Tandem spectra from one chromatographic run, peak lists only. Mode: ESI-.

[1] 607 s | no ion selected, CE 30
59.014 999, 87.051 371, 102.962 279, 112.986 835, 127.000 464, 158.981 279, 173.006 279, 174.985 279, 202.990 371, 225.161 371

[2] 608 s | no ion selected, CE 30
59.014 999, 102.962 250, 112.977 336, 129.971 250, 156.980 340, 173.019 333, 174.994 301, 202.984 262, 217.008 833, 784.127 500

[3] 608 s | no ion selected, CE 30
59.017 999, 102.956 294, 104.949 235, 112.983 235, 173.008 411, 174.986 235, 217.012 620, 437.081 353, 784.141 646, 785.139 294

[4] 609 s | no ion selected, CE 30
59.010 699, 102.957 200, 112.987 400, 141.026 200, 156.984 300, 174.984 200, 216.997 350, 437.082 450, 784.147 999, 785.161 200

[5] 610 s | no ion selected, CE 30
59.017 736, 73.031 158, 128.952 210, 141.019 210, 156.990 210, 173.017 210, 174.984 210, 437.097 579, 784.136 999, 785.139 210

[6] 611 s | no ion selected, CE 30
59.012 549, 92.932 200, 102.960 150, 112.988 350, 156.991 300, 175.003 242, 217.000 200, 437.101 400, 784.158 999, 785.159 400

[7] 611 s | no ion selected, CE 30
59.015 999, 102.951 176, 112.982 411, 156.983 294, 158.926 176, 173.013 235, 217.005 588, 437.070 294, 784.155 646, 785.138 294

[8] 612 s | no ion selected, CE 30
59.014 999, 102.971 220, 112.984 220, 156.963 220, 170.954 220, 174.990 450, 188.973 293, 202.979 366, 216.999 366, 784.145 805

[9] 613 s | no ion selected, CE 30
50.569 80, 59.012 999, 59.421 80, 112.979 240, 156.975 240, 160.980 120, 175.001 194, 202.992 160, 217.000 240, 784.172 160

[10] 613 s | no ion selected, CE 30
59.013 999, 89.031 118, 102.951 235, 129.973 176, 141.012 294, 158.918 235, 159.002 235, 217.010 176, 437.081 176, 558.895 294

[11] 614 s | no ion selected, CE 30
59.016 999, 59.913 149, 60.963 149, 62.001 224, 112.980 447, 141.017 373, 156.988 596, 174.994 373, 202.990 298, 216.996 373

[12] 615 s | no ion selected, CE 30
59.016 999, 102.955 169, 112.981 253, 114.964 127, 129.965 127, 156.987 211, 158.923 127, 173.014 173, 175.002 127, 217.002 412

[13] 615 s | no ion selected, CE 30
59.012 999, 87.038 100, 94.928 100, 96.960 150, 98.022 100, 102.958 150, 112.977 250, 126.997 150, 174.992 200, 217.009 500

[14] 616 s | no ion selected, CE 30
59.015 999, 102.960 125, 112.988 416, 118.910 125, 126.998 333, 141.026 125, 156.984 291, 173.014 166, 217.007 289, 238.891 208

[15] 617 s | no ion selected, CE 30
59.014 999, 102.958 187, 112.989 562, 119.032 187, 127.003 375, 141.027 187, 156.981 375, 158.919 358, 217.001 500, 238.884 312

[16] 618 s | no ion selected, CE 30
59.014 999, 87.017 133, 89.027 200, 94.925 133, 112.984 333, 156.988 333, 173.001 266, 174.985 266, 209.082 200, 216.997 333

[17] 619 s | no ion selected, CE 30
59.013 999, 97.346 119, 102.958 202, 112.994 358, 129.984 179, 136.013 238, 173.007 179, 202.984 247, 238.879 294, 883.419 179

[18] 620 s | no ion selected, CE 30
59.012 999, 92.026 250, 100.042 187, 112.983 375, 141.009 250, 156.986 250, 202.983 312, 209.078 294, 217.008 562, 882.953 437

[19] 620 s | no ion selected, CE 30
59.014 999, 92.025 375, 102.957 250, 141.018 375, 156.988 312, 174.990 250, 209.085 749, 217.003 312, 882.937 624, 883.448 375

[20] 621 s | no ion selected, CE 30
59.014 999, 92.022 317, 102.950 317, 112.986 380, 156.982 317, 174.983 332, 209.079 570, 217.008 697, 882.937 811, 883.421 380

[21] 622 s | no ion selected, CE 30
59.012 999, 92.027 526, 102.950 210, 112.986 286, 136.017 210, 141.007 210, 156.981 421, 209.083 631, 882.949 683, 883.455 263

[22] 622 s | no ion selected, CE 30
59.014 999, 78.952 174, 87.038 174, 92.024 174, 102.958 217, 112.979 304, 156.983 297, 209.079 652, 860.916 217, 883.466 217

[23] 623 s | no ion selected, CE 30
59.014 999, 89.019 214, 92.031 785, 102.958 357, 112.983 285, 136.021 500, 172.999 357, 209.079 428, 216.996 357, 882.934 285

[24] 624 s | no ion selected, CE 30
59.014 999, 87.048 187, 92.035 187, 112.990 250, 156.978 375, 158.121 250, 217.003 687, 238.906 250, 558.888 437, 882.946 250

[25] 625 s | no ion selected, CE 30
59.011 888, 92.018 333, 92.926 333, 112.987 999, 126.997 333, 141.008 666, 156.984 666, 173.009 555, 216.996 666, 295.150 444

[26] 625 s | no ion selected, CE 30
59.016 999, 110.058 176, 112.981 235, 116.972 235, 158.127 227, 174.984 529, 202.990 235, 217.008 294, 238.899 209, 558.900 235

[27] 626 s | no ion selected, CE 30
59.015 999, 78.960 150, 110.066 200, 112.985 500, 119.026 150, 126.997 150, 141.010 150, 152.075 150, 156.982 300, 217.006 397

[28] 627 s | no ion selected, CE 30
59.012 999, 102.957 371, 112.985 702, 141.019 333, 156.987 666, 158.121 333, 173.018 416, 180.969 333, 202.990 333, 217.010 561

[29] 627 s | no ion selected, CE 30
59.013 999, 96.966 136, 102.955 182, 110.063 223, 112.989 182, 119.040 182, 156.979 178, 158.928 182, 173.017 182, 558.904 227

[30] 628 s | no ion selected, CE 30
59.014 999, 70.571 105, 82.069 105, 84.295 105, 92.928 105, 102.956 158, 112.985 391, 126.996 158, 158.114 210, 174.992 158

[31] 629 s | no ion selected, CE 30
59.014 999, 60.019 178, 92.926 134, 110.063 312, 112.984 268, 141.011 178, 142.958 134, 156.982 178, 216.999 312, 558.881 223

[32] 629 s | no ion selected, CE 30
55.744 125, 59.017 999, 112.979 312, 126.997 187, 156.977 187, 158.920 187, 158.998 187, 173.006 437, 175.000 187, 217.005 187

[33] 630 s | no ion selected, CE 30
59.016 999, 83.702 118, 87.006 118, 102.958 294, 110.065 353, 111.070 176, 112.986 294, 158.928 176, 217.002 470, 558.905 353

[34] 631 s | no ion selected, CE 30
59.014 999, 101.014 342, 102.960 684, 110.061 684, 112.989 342, 141.020 869, 156.983 342, 160.981 456, 173.009 456, 238.903 456

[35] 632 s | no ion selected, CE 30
59.013 999, 101.020 400, 102.962 559, 112.981 266, 127.000 200, 141.020 266, 156.980 666, 173.012 355, 174.998 333, 217.002 333

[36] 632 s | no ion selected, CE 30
59.015 999, 101.020 571, 112.994 571, 114.969 214, 127.007 214, 129.981 214, 156.974 506, 174.979 357, 202.991 500, 217.000 357

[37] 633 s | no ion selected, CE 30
59.015 999, 73.026 214, 101.028 424, 102.960 214, 110.059 285, 112.990 642, 127.004 214, 141.024 214, 173.014 285, 174.990 285

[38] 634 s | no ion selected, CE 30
59.017 999, 60.008 272, 84.049 272, 101.023 363, 102.961 363, 112.988 908, 127.005 272, 141.009 272, 156.983 545, 217.007 545

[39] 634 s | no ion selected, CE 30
59.014 999, 73.026 200, 78.956 200, 101.027 200, 102.965 200, 112.987 266, 156.980 333, 174.992 200, 280.983 200, 328.802 200

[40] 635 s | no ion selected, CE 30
59.013 999, 73.033 250, 101.025 368, 102.955 250, 104.955 250, 156.983 302, 173.024 282, 174.985 312, 202.991 312, 217.000 312

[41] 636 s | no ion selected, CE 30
59.014 999, 96.966 100, 102.957 213, 104.958 100, 112.986 366, 141.013 100, 174.988 266, 188.967 133, 202.991 166, 217.007 133

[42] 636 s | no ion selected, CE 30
59.014 999, 73.028 166, 102.964 372, 112.986 278, 116.979 166, 126.994 263, 141.018 166, 144.974 166, 174.997 222, 217.008 389

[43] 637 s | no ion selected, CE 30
59.012 999, 73.031 127, 78.957 127, 92.931 127, 101.023 127, 102.954 190, 112.984 317, 156.980 190, 174.989 341, 217.007 697

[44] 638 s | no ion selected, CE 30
59.013 999, 102.958 222, 112.987 194, 127.001 333, 141.015 166, 156.986 389, 173.007 278, 174.971 333, 202.995 222, 217.008 222

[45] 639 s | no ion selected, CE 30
53.116 111, 59.014 999, 86.064 166, 112.996 166, 124.079 166, 141.005 114, 156.990 222, 174.998 333, 217.006 222, 439.982 166

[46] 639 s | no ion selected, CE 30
59.013 999, 68.996 118, 89.031 118, 102.962 176, 118.942 176, 143.985 176, 156.987 343, 158.993 235, 173.009 235, 217.012 235

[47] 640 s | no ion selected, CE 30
59.016 999, 102.960 125, 112.980 291, 116.979 125, 127.005 125, 141.020 125, 156.981 166, 174.990 208, 217.007 166, 558.896 208

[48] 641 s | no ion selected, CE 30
59.016 999, 102.954 263, 112.991 158, 116.981 158, 127.009 210, 141.010 210, 156.990 210, 202.975 263, 216.996 421, 766.120 368

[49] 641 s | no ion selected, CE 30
59.013 999, 78.953 179, 112.988 298, 127.006 283, 156.982 238, 174.992 179, 202.992 179, 346.036 179, 766.122 656, 767.089 298

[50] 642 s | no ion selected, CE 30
59.016 999, 78.961 182, 112.989 545, 127.001 182, 141.023 227, 173.022 182, 174.992 182, 217.002 227, 766.098 908, 767.141 227

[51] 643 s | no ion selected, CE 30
59.014 387, 78.955 290, 112.985 258, 156.987 263, 173.016 193, 216.999 226, 408.011 161, 766.116 999, 767.118 322, 991.196 161

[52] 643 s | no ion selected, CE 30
59.017 389, 78.959 444, 174.998 160, 217.009 166, 408.005 141, 766.109 999, 767.132 166, 768.131 139, 788.084 222, 991.223 250

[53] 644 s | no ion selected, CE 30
59.015 472, 78.957 370, 112.984 222, 156.996 259, 408.000 222, 644.150 201, 766.108 999, 767.089 311, 798.095 283, 991.228 370

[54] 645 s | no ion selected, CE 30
59.015 999, 78.959 714, 127.000 238, 134.051 333, 143.042 333, 156.988 285, 408.011 238, 766.107 856, 767.102 285, 991.210 571

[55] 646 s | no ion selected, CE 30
59.014 999, 78.961 613, 102.961 210, 126.997 368, 175.002 400, 217.012 263, 328.065 210, 426.031 473, 766.104 736, 991.242 473

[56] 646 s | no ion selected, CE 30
59.012 999, 78.962 222, 112.989 500, 141.016 222, 143.047 222, 156.983 278, 173.003 222, 217.021 222, 408.018 431, 766.113 431

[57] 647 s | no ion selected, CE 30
59.016 999, 78.962 268, 102.961 429, 112.993 214, 141.017 268, 156.985 321, 174.995 268, 408.020 429, 766.120 375, 767.121 439

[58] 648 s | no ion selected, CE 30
59.015 999, 78.961 255, 92.933 191, 112.982 319, 141.018 255, 146.958 255, 160.974 191, 174.962 191, 179.049 191, 217.011 255

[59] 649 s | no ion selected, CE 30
52.494 111, 59.013 999, 63.614 111, 102.958 333, 127.003 166, 141.016 166, 160.970 166, 174.989 166, 202.984 166, 217.009 166

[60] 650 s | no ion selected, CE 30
59.015 999, 102.954 300, 112.984 180, 126.999 180, 129.971 180, 156.983 480, 159.014 300, 174.994 300, 202.982 180, 217.002 180

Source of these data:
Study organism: Drosophila melanogaster
Acquired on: Waters Xevo QTofMS
Sample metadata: strain: w1118; organism: Drosophila melanogaster; age: 7 days
Dataset: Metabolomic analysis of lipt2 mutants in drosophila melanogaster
